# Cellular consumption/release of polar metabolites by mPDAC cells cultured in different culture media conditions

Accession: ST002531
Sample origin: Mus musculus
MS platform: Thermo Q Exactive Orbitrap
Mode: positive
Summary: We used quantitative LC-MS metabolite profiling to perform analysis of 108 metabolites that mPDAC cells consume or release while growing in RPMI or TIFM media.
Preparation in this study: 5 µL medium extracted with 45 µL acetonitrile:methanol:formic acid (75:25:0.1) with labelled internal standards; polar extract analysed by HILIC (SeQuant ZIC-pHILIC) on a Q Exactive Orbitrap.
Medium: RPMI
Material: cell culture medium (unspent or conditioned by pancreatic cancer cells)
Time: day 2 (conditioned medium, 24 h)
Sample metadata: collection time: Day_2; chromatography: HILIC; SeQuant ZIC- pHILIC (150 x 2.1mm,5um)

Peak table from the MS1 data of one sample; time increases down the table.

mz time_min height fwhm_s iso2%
169.098 10.23 6.2e4 8 -
98.002 10.23 5.1e4 8 -
153.024 10.25 3.4e5 10 -
210.138 10.25 3.1e5 13 -
144.066 10.25 2.2e5 30 -
244.080 10.25 2.2e5 12 -
157.074 10.25 1.9e5 24 -
175.119 10.25 1.4e5 18 -
198.113 10.25 8.3e4 13 -
159.113 10.25 6.8e4 11 -
318.124 10.27 4.1e5 11 -
150.014 10.27 1.8e5 8 -
365.106 10.27 9.8e4 10 -
230.125 10.27 9.3e4 13 -
102.128 10.27 7.4e4 8 -
91.050 10.29 1.8e5 12 -
314.135 10.29 1.2e5 8 -
334.975 10.29 9.7e4 10 -
209.135 10.31 2.3e5 13 -
247.141 10.31 1.8e5 14 -
111.065 10.31 1.1e5 7 -
238.200 10.31 7.0e4 13 -
292.153 10.33 3.3e5 15 -
117.066 10.33 2.1e5 17 -
510.311 10.33 1.5e5 11 -
85.189 10.33 8.3e4 15 -
213.124 10.33 8.3e4 8 -
94.053 10.33 6.6e4 8 -
221.081 10.35 4.3e5 12 -
131.092 10.35 1.3e5 25 -
336.327 10.35 1.1e5 14 -
415.212 10.37 3.0e5 12 -
282.170 10.37 2.9e5 11 -
77.043 10.37 2.3e5 13 -
153.064 10.37 2.3e5 13 -
175.072 10.37 2.1e5 15 -
238.135 10.37 2.0e5 20 -
317.146 10.37 1.7e5 15 -
358.165 10.37 1.6e5 8 -
175.108 10.37 1.6e5 14 -
255.187 10.37 1.4e5 18 -
242.078 10.37 1.4e5 6 -
245.196 10.37 1.2e5 33 -
98.804 10.37 1.2e5 15 -
85.167 10.37 1.0e5 14 -
90.042 10.37 9.6e4 18 -
74.209 10.37 9.3e4 12 -
384.323 10.37 8.7e4 21 -
86.420 10.37 7.6e4 9 -
213.160 10.37 7.4e4 17 -
146.981 10.39 4.7e5 267 -
175.060 10.39 3.6e5 15 -
180.160 10.39 2.8e5 31 -
154.081 10.39 2.7e5 5 -
370.276 10.39 2.2e5 13 -
244.191 10.39 1.9e5 6 -
213.094 10.39 1.6e5 21 -
668.517 10.39 1.6e5 13 -
424.000 10.39 1.5e5 14 -
138.012 10.39 1.4e5 13 -
170.043 10.39 1.3e5 15 -
366.077 10.39 1.3e5 11 -
485.012 10.39 9.5e4 6 -
158.354 10.39 9.0e4 12 -
105.999 10.39 8.2e4 15 -
151.071 10.41 3.9e5 11 -
344.095 10.41 2.2e5 9 -
865.323 10.41 2.0e5 11 -
76.076 10.41 2.0e5 12 -
340.940 10.41 1.9e5 7 -
159.597 10.41 1.5e5 20 -
463.857 10.41 1.5e5 11 -
464.136 10.41 1.4e5 9 -
250.052 10.41 1.4e5 23 -
98.801 10.41 1.4e5 15 -
215.103 10.41 1.2e5 48 -
115.960 10.41 1.2e5 14 -
115.930 10.41 1.2e5 8 -
167.004 10.41 1.1e5 11 -
133.073 10.41 1.1e5 20 -
227.562 10.41 1.1e5 19 -
74.203 10.41 1.0e5 13 -
199.145 10.41 1.0e5 50 -
384.588 10.41 9.9e4 19 -
109.809 10.41 9.7e4 15 -
206.189 10.41 9.3e4 9 -
320.607 10.41 9.3e4 8 -
89.071 10.41 8.9e4 14 -
117.452 10.41 8.7e4 24 -
81.207 10.41 8.7e4 18 -
75.486 10.41 8.0e4 14 -
85.164 10.41 7.8e4 9 -
102.055 10.43 5.6e5 14 -
262.051 10.43 5.0e5 8 -
159.537 10.43 3.5e5 20 -
118.061 10.43 3.3e5 12 -
74.079 10.43 3.1e5 6 -
349.112 10.43 2.6e5 11 -
131.034 10.43 2.1e5 11 -
668.066 10.43 1.9e5 14 -
159.479 10.43 1.8e5 17 -
305.148 10.43 1.5e5 13 -
391.210 10.43 1.5e5 8 -
586.853 10.43 1.5e5 17 -
137.072 10.43 1.4e5 18 -
137.083 10.43 1.2e5 43 -
138.114 10.43 1.2e5 15 -
395.813 10.43 1.1e5 25 -
98.799 10.43 1.1e5 11 -
138.016 10.43 1.1e5 14 -
115.969 10.43 9.9e4 9 -
115.018 10.43 9.3e4 14 -
79.115 10.43 9.2e4 21 -
98.776 10.43 9.2e4 12 -
85.187 10.43 9.1e4 13 -
87.603 10.43 9.0e4 14 -
102.889 10.43 8.8e4 20 -
113.241 10.43 8.7e4 11 -
541.363 10.43 8.6e4 17 -
99.431 10.43 8.2e4 24 -
74.186 10.43 8.1e4 12 -
98.952 10.43 7.9e4 13 -
72.399 10.43 7.3e4 13 -
183.121 10.45 5.5e5 14 -
194.104 10.45 4.1e5 12 -
214.100 10.45 3.1e5 19 -
192.025 10.45 2.8e5 14 -
136.051 10.45 2.6e5 11 -
371.094 10.45 2.1e5 12 -
553.879 10.45 2.1e5 8 -
195.122 10.45 2.0e5 80 -
327.130 10.45 1.9e5 9 -
294.445 10.45 1.7e5 17 -
154.045 10.45 1.6e5 27 -
167.101 10.45 1.5e5 8 -
216.327 10.45 1.5e5 8 -
163.108 10.45 1.5e5 39 -
273.147 10.45 1.4e5 12 -
224.297 10.45 1.3e5 8 -
232.650 10.45 1.3e5 14 -
411.561 10.45 1.3e5 13 -
197.556 10.45 1.3e5 21 -
89.217 10.45 1.1e5 19 -
121.901 10.45 1.0e5 18 -
125.920 10.45 1.0e5 14 -
356.373 10.45 1.0e5 27 -
71.804 10.45 9.7e4 11 -
85.192 10.45 9.7e4 12 -
74.191 10.45 9.6e4 15 -
74.229 10.45 9.6e4 7 -
74.852 10.45 9.5e4 18 -
96.145 10.45 8.7e4 14 -
131.163 10.45 8.7e4 21 -
322.113 10.45 8.5e4 7 -
108.151 10.45 8.4e4 14 -
109.254 10.45 8.3e4 24 -
74.212 10.45 7.8e4 9 -
120.102 10.47 3.2e5 138 -
359.149 10.47 3.0e5 9 -
149.058 10.47 2.6e5 13 -
393.212 10.47 2.3e5 6 -
315.159 10.47 2.1e5 20 -
153.051 10.47 2.0e5 15 -
231.055 10.47 2.0e5 18 -
523.457 10.47 1.9e5 15 -
350.419 10.47 1.7e5 11 -
177.078 10.47 1.5e5 11 -
77.038 10.47 1.2e5 8 -
360.176 10.47 1.1e5 19 -
688.074 10.47 1.1e5 18 -
271.362 10.47 1.1e5 14 -
158.611 10.47 1.0e5 8 -
111.505 10.47 7.9e4 8 -
72.699 10.47 7.3e4 9 -
154.084 10.49 2.6e5 11 -
199.108 10.49 2.0e5 26 -
285.120 10.49 1.9e5 14 -
324.219 10.49 1.7e5 17 -
175.091 10.49 1.6e5 13 -
150.113 10.49 1.5e5 83 -
166.094 10.49 1.5e5 9 -
148.043 10.49 1.3e5 13 -
173.116 10.49 1.2e5 15 -
363.240 10.49 1.2e5 7 -
115.618 10.49 9.7e4 33 -
91.725 10.49 7.3e4 9 -
153.059 10.51 5.5e5 11 -
159.077 10.51 4.6e5 14 -
162.613 10.51 3.9e5 18 -
270.139 10.51 3.8e5 13 -
153.098 10.51 3.6e5 9 -
184.128 10.51 3.1e5 14 -
153.092 10.51 3.1e5 13 -
74.079 10.51 2.5e5 8 -
121.088 10.51 2.2e5 15 -
257.163 10.51 2.0e5 14 -
195.088 10.51 1.6e5 26 -
152.102 10.51 1.6e5 20 -
250.889 10.51 1.5e5 25 -
464.180 10.51 1.2e5 7 -
134.082 10.51 1.2e5 25 -
188.469 10.51 1.1e5 8 -
158.093 10.51 1.0e5 13 -
137.976 10.51 1.0e5 12 -
271.396 10.51 8.4e4 5 -
75.805 10.51 7.2e4 7 -
128.071 10.53 5.5e5 65 -
242.136 10.53 2.9e5 17 -
257.081 10.53 1.9e5 12 -
203.103 10.53 1.6e5 25 -
334.093 10.53 1.5e5 5 -
260.075 10.53 1.3e5 17 -
130.465 10.53 1.2e5 11 -
159.476 10.53 1.2e5 6 -
354.183 10.53 1.1e5 13 -
126.055 10.53 9.7e4 7 -
98.814 10.53 9.4e4 7 -
73.610 10.53 8.5e4 8 -
131.091 10.53 6.6e4 17 -
424.057 10.55 2.1e5 6 -
356.075 10.55 1.6e5 7 -
159.532 10.55 1.4e5 9 -
254.115 10.55 1.3e5 37 -
246.243 10.55 1.3e5 55 -
213.124 10.55 8.0e4 23 -
296.213 10.57 4.5e5 13 -
127.087 10.57 2.7e5 43 -
167.093 10.57 2.5e5 14 -
90.092 10.57 2.0e5 42 -
259.141 10.57 1.7e5 24 -
185.129 10.57 1.4e5 27 -
187.108 10.57 1.2e5 32 -
161.111 10.57 9.8e4 10 -
103.087 10.57 9.4e4 36 -
350.413 10.57 9.2e4 27 -
129.055 10.57 8.3e4 21 -
166.098 10.59 3.0e5 220 -
312.401 10.59 5.9e4 10 -
120.048 10.61 4.5e5 12 -
438.071 10.61 2.8e5 14 -
140.063 10.61 2.5e5 12 -
161.075 10.61 1.9e5 12 -
346.102 10.61 1.6e5 11 -
219.098 10.61 7.5e4 6 -
170.688 10.61 6.7e4 5 -
260.965 10.61 6.7e4 7 -
179.085 10.63 5.7e5 11 -
91.050 10.63 5.5e5 11 -
178.009 10.63 3.7e5 14 -
151.090 10.63 2.0e5 10 -
88.040 10.63 1.7e5 12 -
202.072 10.63 1.7e5 18 -
116.035 10.63 1.5e5 14 -
157.061 10.63 1.2e5 13 -
279.160 10.63 9.3e4 25 -
460.054 10.63 8.9e4 7 -
183.113 10.63 8.7e4 17 -
156.027 10.63 8.5e4 7 -
206.175 10.63 7.3e4 6 -
463.798 10.63 7.2e4 7 -
647.459 10.63 6.7e4 12 -
326.197 10.63 6.7e4 41 -
290.137 10.65 2.9e5 15 -
341.055 10.65 2.9e5 12 -
76.031 10.65 2.8e5 11 -
223.049 10.65 1.3e5 11 -
139.056 10.65 1.2e5 13 -
310.311 10.65 1.1e5 67 -
201.088 10.65 1.0e5 21 -
424.079 10.65 9.8e4 10 -
319.061 10.65 9.0e4 6 -
335.080 10.65 8.8e4 8 -
195.079 10.65 8.5e4 17 -
250.093 10.65 8.3e4 14 -
306.132 10.65 7.9e4 10 -
154.098 10.65 6.6e4 8 -
167.082 10.65 6.6e4 36 -
138.063 10.67 2.7e5 10 -
160.041 10.67 2.2e5 10 -
319.074 10.67 7.4e4 8 -
201.160 10.67 7.4e4 8 -
753.787 10.67 6.1e4 28 -
147.115 10.67 5.4e4 24 -
337.042 10.69 1.9e5 14 -
230.140 10.69 1.1e5 24 -
158.101 10.69 9.4e4 15 -
313.057 10.69 6.0e4 6 -
523.471 10.69 5.2e4 14 -
392.289 10.69 4.5e4 14 -
95.061 10.71 2.0e5 90 -
273.120 10.71 1.7e5 15 -
113.158 10.71 1.3e5 14 -
216.036 10.71 1.2e5 12 -
129.103 10.71 1.2e5 30 -
161.097 10.71 7.3e4 22 -
252.145 10.71 7.0e4 12 -
440.386 10.71 6.6e4 23 -
131.163 10.71 6.2e4 10 -
136.097 10.71 5.3e4 17 -
239.149 10.71 4.9e4 18 -
255.047 10.73 2.9e5 12 -
146.027 10.73 1.3e5 14 -
280.135 10.73 1.1e5 12 -
363.038 10.73 1.1e5 12 -
274.093 10.73 9.2e4 14 -
115.088 10.73 8.5e4 20 -
424.000 10.73 6.5e4 11 -
416.216 10.73 5.4e4 32 -
294.207 10.73 4.9e4 11 -
131.118 10.75 2.5e5 19 -
213.090 10.75 2.1e5 11 -
325.172 10.75 2.0e5 12 -
204.005 10.75 1.2e5 18 -
662.500 10.75 7.8e4 17 -
394.354 10.75 6.3e4 30 -
197.556 10.75 4.6e4 29 -
283.154 10.77 4.0e5 13 -
245.114 10.77 1.9e5 12 -
277.030 10.77 1.5e5 13 -
332.096 10.77 1.5e5 14 -
258.139 10.77 1.3e5 13 -
157.074 10.77 9.7e4 34 -
303.140 10.77 9.0e4 11 -
235.072 10.77 8.6e4 14 -
317.167 10.77 8.1e4 11 -
344.228 10.77 8.1e4 11 -
503.162 10.77 7.7e4 6 -
298.102 10.77 5.5e4 11 -
260.161 10.77 5.4e4 17 -
178.092 10.79 2.9e5 16 -
113.167 10.79 2.1e5 17 -
103.062 10.79 1.5e5 23 -
237.137 10.79 1.4e5 13 -
104.097 10.79 1.0e5 13 -
335.158 10.79 1.0e5 36 -
257.170 10.79 8.6e4 233 -
198.053 10.79 7.5e4 12 -
89.071 10.79 5.2e4 41 -
113.173 10.79 4.4e4 13 -
321.151 10.81 4.8e5 29 -
285.169 10.81 4.8e5 12 -
104.111 10.81 2.9e5 18 -
113.168 10.81 2.8e5 13 -
96.096 10.81 5.2e4 5 -
122.071 10.83 3.2e5 7 -
114.161 10.83 1.4e5 17 -
159.540 10.83 1.3e5 20 -
320.035 10.83 1.0e5 19 -
299.136 10.83 9.2e4 12 -
205.083 10.83 7.5e4 8 -
173.093 10.83 7.4e4 42 -
86.097 10.83 5.0e4 8 -
208.128 10.83 4.7e4 10 -
74.097 10.85 5.8e5 26 -
109.124 10.85 5.2e5 17 -
112.158 10.85 3.1e5 17 -
625.147 10.85 1.4e5 14 -
275.174 10.85 9.9e4 18 -
335.058 10.85 7.5e4 8 -
142.087 10.85 6.6e4 34 -
82.048 10.85 5.6e4 35 -
351.152 10.85 5.3e4 19 -
123.456 10.85 4.7e4 12 -
586.855 10.85 4.6e4 22 -
249.109 10.85 4.5e4 13 -
286.153 10.87 3.5e5 24 -
298.053 10.87 2.7e5 22 -
182.085 10.87 1.5e5 17 -
642.173 10.87 1.4e5 14 -
342.203 10.87 8.1e4 18 -
360.151 10.87 7.8e4 22 -
405.200 10.87 7.6e4 23 -
305.147 10.87 7.4e4 16 -
121.088 10.87 5.9e4 10 -
669.110 10.87 5.7e4 10 -
106.972 10.87 5.7e4 14 -
217.119 10.87 5.6e4 27 -
523.458 10.87 5.1e4 10 -
264.160 10.87 4.8e4 30 -
168.077 10.87 4.8e4 30 -
169.098 10.87 4.7e4 44 -
189.135 10.89 1.3e5 25 -
191.141 10.89 1.1e5 16 -
647.128 10.89 9.9e4 13 -
113.169 10.89 9.6e4 13 -
104.074 10.89 8.5e4 13 -
322.911 10.89 8.5e4 14 -
141.079 10.89 7.8e4 70 -
316.189 10.89 6.8e4 19 -
131.091 10.89 5.9e4 20 -
114.092 10.89 5.3e4 14 -
212.113 10.89 5.2e4 13 -
94.053 10.89 4.4e4 25 -
261.122 10.91 4.1e5 26 -
128.954 10.91 3.5e5 22 -
263.136 10.91 2.7e5 16 -
332.187 10.91 1.1e5 38 -
865.325 10.91 6.4e4 14 -
231.098 10.91 6.2e4 24 -
365.106 10.93 1.7e5 25 -
